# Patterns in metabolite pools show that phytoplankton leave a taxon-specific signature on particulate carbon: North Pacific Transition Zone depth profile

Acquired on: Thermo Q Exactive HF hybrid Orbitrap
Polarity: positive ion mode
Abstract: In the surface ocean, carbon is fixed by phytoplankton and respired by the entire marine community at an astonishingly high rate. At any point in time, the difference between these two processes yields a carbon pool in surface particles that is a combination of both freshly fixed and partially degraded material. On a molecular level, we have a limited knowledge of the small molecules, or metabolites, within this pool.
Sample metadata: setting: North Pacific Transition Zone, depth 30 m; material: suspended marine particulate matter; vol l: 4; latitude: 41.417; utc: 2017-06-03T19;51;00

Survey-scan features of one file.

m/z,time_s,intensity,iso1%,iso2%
231.994,880,8.3e4,-,-
101.108,880,6.1e4,-,-
536.006,880,5.8e4,-,-
292.048,880,5.0e4,-,-
713.888,880,4.8e4,-,-
711.991,881,2.8e5,-,-
116.001,881,2.3e5,-,-
535.506,881,2.2e5,-,-
710.994,881,2.0e5,-,-
826.985,881,1.5e5,-,-
711.892,881,1.3e5,-,-
456.885,881,9.9e4,-,-
709.495,881,9.4e4,-,-
232.999,881,7.5e4,-,-
483.899,881,6.8e4,-,-
134.032,881,5.3e4,-,-
579.970,881,4.6e4,-,-
232.991,882,4.5e5,-,-
345.989,882,3.2e5,-,-
366.909,882,1.9e5,-,-
765.994,882,1.9e5,-,-
692.967,882,8.2e4,-,-
593.502,882,7.3e4,58,-
367.007,882,6.3e4,-,-
136.022,882,6.0e4,-,-
826.885,882,5.6e4,-,-
249.020,882,4.5e5,-,-
135.032,882,3.0e5,-,-
130.967,882,2.6e5,-,-
596.897,882,1.6e5,-,-
482.001,882,1.1e5,-,-
249.027,882,5.9e4,-,-
367.952,882,5.0e4,-,-
178.123,883,2.0e5,-,-
536.505,883,1.2e5,-,-
598.893,883,4.6e4,-,-
252.013,883,4.4e4,-,-
177.054,884,6.8e4,-,-
712.953,885,8.3e4,-,-
367.971,887,1.2e5,-,-
347.985,887,5.2e4,-,-
200.152,888,8.0e4,-,-
458.883,888,7.0e4,-,-
134.034,888,5.2e4,-,-
84.064,889,3.3e5,-,-
69.045,889,1.3e5,-,-
152.128,891,6.1e4,-,-
170.583,892,6.6e4,-,-
179.010,892,5.1e4,-,-
180.102,892,4.7e4,-,-
190.957,893,2.2e5,-,-
597.959,893,1.2e5,-,-
241.003,893,5.9e4,-,-
149.117,893,5.1e4,-,-
147.978,894,5.0e4,-,-
324.846,895,6.9e4,-,-
256.165,896,4.4e4,-,-
292.014,899,3.5e5,-,-
252.977,902,2.1e5,-,-
356.279,902,5.5e4,-,-
237.911,903,2.7e5,-,-
188.958,903,2.4e5,-,-
213.094,903,5.5e4,-,-
84.064,905,2.9e5,-,-
147.984,905,2.7e5,-,-
444.867,906,1.1e5,-,-
145.979,906,1.1e5,-,-
192.888,906,5.1e4,-,-
223.977,907,1.3e5,-,-
205.155,912,5.3e4,-,-
236.916,913,7.2e4,-,-
103.956,914,2.4e5,-,-
387.217,914,1.0e5,45,-
213.094,918,6.8e4,-,-
104.107,921,2.7e5,7,-
399.911,923,4.7e4,-,-
220.647,929,7.9e4,31,-
397.912,929,6.0e4,-,-
261.037,935,4.5e4,-,-
255.085,937,8.5e4,-,-
369.250,938,9.1e4,-,-
185.128,939,9.9e4,-,-
165.009,941,4.4e4,-,-
133.097,943,7.4e4,-,-
827.947,943,4.4e4,-,-
84.045,944,6.2e4,-,-
365.207,946,5.4e4,-,-
279.670,946,4.3e4,-,-
161.063,948,6.3e4,-,-
279.168,949,1.6e5,-,-
398.994,953,6.3e4,-,-
179.129,955,2.3e5,22,-
264.127,955,5.4e4,-,-
357.250,956,2.3e5,21,-
597.959,956,9.6e4,-,-
712.953,957,7.1e4,-,-
189.135,957,1.0e5,-,-
213.094,957,8.1e4,-,-
84.045,966,6.9e4,-,-
716.847,968,4.8e4,-,-
161.129,970,8.2e4,-,-
84.045,971,6.2e4,-,-
310.165,971,5.3e4,-,-
602.915,980,4.7e4,-,-
307.679,981,6.1e4,-,-
169.594,983,5.0e4,-,-
274.165,985,5.8e4,-,-
176.128,986,1.2e5,-,-
308.091,987,1.2e5,-,-
161.063,998,2.1e5,-,-
486.859,1000,7.7e4,-,-
105.066,1000,6.4e4,-,-
487.921,1000,5.4e4,-,-
372.927,1004,5.8e4,-,-
412.892,1005,6.6e4,-,-
301.959,1005,5.7e4,-,-
257.932,1007,1.2e5,-,-
382.837,1007,6.0e4,-,-
601.853,1008,5.0e4,-,-
126.103,1011,1.8e5,-,-
130.098,1011,8.8e4,-,-
89.071,1011,8.1e4,-,-
103.087,1011,7.0e4,-,-
114.103,1011,5.6e4,-,-
73.077,1011,4.9e4,-,-
132.077,1011,4.7e4,-,-
142.098,1011,4.6e4,-,-
401.248,1011,4.3e4,-,-
312.041,1012,3.9e5,-,-
269.035,1014,8.2e4,-,-
90.092,1015,4.4e5,-,-
180.077,1015,6.2e4,-,-
117.055,1018,8.6e4,-,-
99.045,1019,2.4e5,-,-
267.062,1028,1.6e5,-,-
358.201,1028,6.7e4,-,-
365.030,1028,1.6e5,-,-
387.012,1028,1.1e5,-,-
576.118,1028,4.5e4,-,-
191.103,1029,6.8e4,-,-
484.979,1029,5.3e4,-,-
289.044,1029,4.9e4,-,-
402.976,1029,4.3e4,-,-
169.095,1030,2.0e5,-,-
423.183,1030,5.9e4,-,-
324.054,1030,5.4e4,-,-
96.064,1033,8.4e4,-,-
224.123,1033,7.1e4,-,-
113.091,1039,4.5e4,-,-
213.094,1041,8.0e4,-,-
473.976,1045,4.6e4,-,-
319.879,1046,4.6e4,-,-
539.160,1047,1.1e5,25,-
428.276,1047,7.1e4,-,-
106.087,1050,1.0e5,-,-
125.108,1051,9.6e4,-,-
195.088,1051,7.1e4,-,-
193.002,1053,5.9e4,-,-
97.992,1055,4.1e5,-,-
112.051,1057,7.2e4,-,-
222.113,1058,1.8e5,-,-
115.095,1058,4.8e4,-,-
194.085,1059,2.1e5,-,-
415.018,1059,8.4e4,-,-
604.124,1059,5.2e4,-,-
160.097,1059,5.1e4,-,-
273.148,1060,2.5e5,-,-
263.142,1060,5.3e4,-,-
450.027,1060,4.5e4,-,-
111.056,1061,2.5e5,-,-
63.064,1061,1.7e5,-,-
88.076,1062,3.3e5,-,-
219.109,1062,1.6e5,-,-
98.061,1062,5.0e4,-,-
177.123,1063,1.5e5,-,-
257.153,1064,2.3e5,-,-
518.181,1064,1.2e5,22,-
114.103,1064,8.4e4,-,-
643.133,1064,4.9e4,-,-
116.071,1065,3.8e5,-,-
152.047,1065,6.2e4,-,-
70.066,1065,1.6e5,-,-
437.000,1065,5.1e4,-,-
157.109,1065,4.5e4,-,-
447.198,1066,1.0e5,-,-
158.092,1067,3.9e5,7,-
254.093,1067,7.5e4,-,-
528.950,1067,4.5e4,-,-
517.178,1068,4.6e5,-,-
386.207,1068,4.2e5,19,-
197.101,1068,3.9e5,-,-
295.068,1068,3.8e5,-,-
539.160,1068,1.5e5,-,-
219.083,1068,1.1e5,-,-
352.060,1068,1.1e5,-,-
168.069,1068,8.4e4,-,-
156.077,1068,8.3e4,-,-
393.036,1068,8.1e4,-,-
391.284,1068,7.6e4,-,-
84.045,1068,7.3e4,-,-
374.042,1068,7.0e4,-,-
567.148,1068,6.0e4,-,-
512.986,1068,5.8e4,-,-
349.231,1068,5.5e4,-,-
534.205,1068,5.1e4,-,-
95.086,1068,4.4e4,-,-
317.050,1069,1.2e5,-,-
213.094,1069,8.9e4,-,-
430.982,1069,6.6e4,-,-
174.522,1069,4.8e4,-,-
175.719,1069,4.8e4,-,-
139.988,1070,6.9e4,-,-
127.098,1070,5.8e4,-,-
111.056,1071,2.3e5,-,-
198.124,1072,4.3e4,-,-
148.060,1080,1.5e5,-,-
178.986,1082,7.4e4,-,-
141.001,1082,4.3e4,-,-
84.045,1085,6.5e4,-,-
156.991,1088,6.7e4,-,-
207.018,1088,6.3e4,-,-
181.596,1088,4.7e4,-,-
412.892,1096,5.2e4,-,-
357.098,1102,7.2e4,-,-
154.990,1103,7.1e4,-,-
189.135,1103,4.9e4,-,-
213.094,1104,6.7e4,-,-
218.975,1104,1.1e5,-,-
128.082,1106,7.0e4,-,-
473.976,1106,6.6e4,-,-
301.959,1106,5.9e4,-,-
119.090,1108,3.8e5,-,-
297.898,1112,7.9e4,-,-
354.026,1116,1.3e5,-,-
382.837,1116,9.3e4,-,-
338.924,1117,1.3e5,-,-
210.107,1117,6.9e4,-,-
183.965,1123,1.6e5,-,-
203.099,1123,4.6e4,-,-
417.847,1124,7.6e4,-,-
262.888,1125,3.1e5,-,-
174.589,1126,1.4e5,-,-
281.983,1126,4.7e4,-,-
60.056,1127,1.9e5,-,-
319.880,1132,8.4e4,-,-
341.861,1135,7.2e4,-,-
240.957,1137,2.2e5,-,-
213.094,1137,5.7e4,-,-
389.035,1145,6.7e4,-,-
384.077,1145,6.4e4,-,-
164.921,1151,4.0e5,-,-
239.923,1152,2.0e5,-,-
146.078,1152,9.7e4,-,-
238.889,1152,8.1e4,-,-
204.913,1156,1.0e5,-,-
304.860,1156,5.6e4,-,-
221.898,1160,6.0e4,-,-
360.906,1165,6.4e4,-,-
325.897,1165,4.7e4,-,-
306.852,1166,7.6e4,-,-
274.959,1166,7.4e4,-,-
284.870,1168,1.6e5,-,-
279.915,1168,6.0e4,-,-
668.203,1169,7.7e4,32,-
182.024,1169,5.0e4,-,-
646.221,1170,1.1e5,36,-
235.081,1182,5.4e4,-,-
341.104,1183,8.4e4,-,-
213.094,1183,4.8e4,-,-
186.953,1189,6.2e4,-,-
167.013,1210,7.4e4,-,-
85.051,1212,5.6e4,-,-
208.934,1220,5.5e4,-,-
166.975,1228,4.8e4,-,-
96.958,1237,1.1e5,-,-
230.917,1237,4.8e4,-,-
290.035,1240,9.7e4,-,-
291.069,1240,9.4e4,-,-
218.984,1240,6.2e4,-,-
228.069,1240,6.0e4,-,-
118.065,1241,3.2e5,-,-
256.059,1241,6.9e4,-,-
158.027,1241,4.7e4,-,-
171.960,1242,5.9e4,-,-
211.952,1242,4.3e4,-,-
116.002,1243,6.1e4,-,-
149.060,1244,8.7e4,-,-
217.950,1247,7.6e4,-,-
395.999,1247,4.3e4,-,-
212.986,1248,7.5e4,-,-
142.948,1252,1.4e5,-,-
238.898,1254,5.2e4,-,-
304.937,1257,1.0e5,-,-
104.082,1257,5.4e4,-,-
137.984,1260,3.2e5,-,-
212.033,1261,8.5e4,-,-
356.006,1263,8.8e4,-,-
157.029,1263,6.6e4,-,-
180.045,1264,3.7e5,-,-
164.067,1264,1.0e5,-,-
123.041,1264,9.8e4,-,-
239.932,1264,6.7e4,-,-
179.010,1265,4.7e4,-,-
203.956,1267,2.8e5,-,-
84.912,1267,8.6e4,-,-
236.897,1269,7.6e4,-,-
143.011,1270,4.7e4,-,-
140.021,1271,8.7e4,-,-
136.950,1276,1.5e5,-,-
219.899,1278,6.6e4,-,-
164.930,1279,1.3e5,-,-
178.903,1279,6.6e4,-,-
211.097,1279,4.6e4,-,-
202.922,1280,4.5e5,-,-
162.929,1280,2.3e5,-,-
218.896,1285,1.5e5,-,-
220.887,1285,4.8e4,-,-
180.904,1285,4.6e4,-,-
250.051,1286,1.5e5,-,-
284.868,1286,1.2e5,-,-
180.894,1286,4.8e4,-,-
219.930,1287,4.4e4,-,-
88.076,1290,3.6e5,-,-
266.866,1290,4.5e4,-,-
118.123,1291,1.8e5,-,-
324.860,1292,6.4e4,-,-
390.832,1292,4.8e4,-,-
268.894,1293,2.6e5,-,-
160.901,1293,1.2e5,-,-
308.886,1294,1.4e5,-,-
374.858,1294,9.0e4,-,-
149.014,1294,7.1e4,-,-
542.858,1299,8.0e4,-,-
356.856,1300,7.9e4,-,-
414.850,1300,4.4e4,-,-
648.821,1301,4.3e4,-,-
671.834,1303,4.7e4,-,-
92.071,1304,7.3e4,-,-
713.825,1304,5.7e4,-,-
808.799,1305,5.0e4,-,-
755.817,1305,4.9e4,-,-
724.817,1305,4.6e4,-,-
839.799,1305,4.4e4,-,-
797.808,1306,5.1e4,-,-
78.956,1307,2.4e5,-,-
115.123,1309,6.6e4,-,-
132.138,1310,9.1e4,-,-
130.967,1311,4.5e5,-,-
272.970,1311,1.5e5,-,-
146.926,1311,1.0e5,-,-
136.950,1311,1.0e5,-,-
105.954,1312,1.2e5,-,-
374.858,1312,9.7e4,-,-
405.200,1312,9.1e4,-,-
334.875,1313,1.4e5,-,-
312.892,1313,1.2e5,-,-
132.965,1314,2.6e5,-,-
542.857,1314,1.8e5,-,-
154.947,1315,1.5e5,-,-
448.888,1317,9.8e4,-,-
236.072,1317,9.3e4,-,-
386.887,1317,8.3e4,-,-
364.906,1317,8.1e4,-,-
633.349,1317,4.0e5,-,-
438.833,1317,2.6e5,-,-
668.824,1318,4.1e5,-,-
690.806,1318,2.9e5,-,-
